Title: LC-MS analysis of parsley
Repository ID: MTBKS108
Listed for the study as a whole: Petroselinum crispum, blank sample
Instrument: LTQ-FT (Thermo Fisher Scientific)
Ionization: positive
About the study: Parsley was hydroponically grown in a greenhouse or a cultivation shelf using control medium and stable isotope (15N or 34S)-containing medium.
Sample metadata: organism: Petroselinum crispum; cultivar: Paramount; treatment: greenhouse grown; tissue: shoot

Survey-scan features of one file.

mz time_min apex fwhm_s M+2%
685.1765 60.36 1.0e4 40 -
789.1852 60.41 2.4e4 89 -
1193.3677 60.41 1.9e4 52 -
549.1232 60.41 1.4e4 160 -
1119.2822 60.41 1.4e4 68 -
1048.3067 60.46 4.5e4 86 -
925.2770 60.46 1.6e4 28 -
617.2578 60.46 1.5e4 68 -
301.2158 60.46 1.5e4 51 -
661.2861 60.52 4.2e4 22 -
420.2214 60.52 1.2e4 21 -
165.1271 60.52 1.2e4 21 -
645.2919 60.61 1.7e5 22 -
1136.3188 60.70 1.2e4 84 -
801.2591 60.78 3.0e4 37 -
1175.3138 60.78 2.6e4 47 -
520.1157 60.78 1.5e4 471 -
1012.2781 60.78 1.2e4 22 -
953.2361 60.85 4.5e4 48 -
867.2324 61.11 5.0e4 40 -
653.1520 61.11 4.4e4 20 -
749.2299 61.11 1.1e4 23 -
422.2386 61.16 1.4e4 31 -
988.5335 61.22 1.0e4 88 -
988.2824 61.30 1.2e4 41 -
477.1688 61.30 1.1e4 31 -
230.2476 61.37 4.1e4 17 -
935.3509 61.44 7.2e4 21 -
971.2308 61.50 1.3e4 30 -
815.2373 61.58 3.1e4 17 -
504.2782 61.58 1.6e4 22 -
988.7830 61.58 1.3e4 101 -
607.1674 61.58 1.0e4 89 -
529.3845 61.65 1.4e5 18 -
439.3560 61.65 2.7e4 18 -
1048.3001 61.65 2.2e4 43 -
811.3929 61.80 2.4e4 17 -
828.4218 61.87 8.2e4 17 -
793.3840 61.87 4.0e4 17 -
381.0791 62.16 1.2e4 108 -
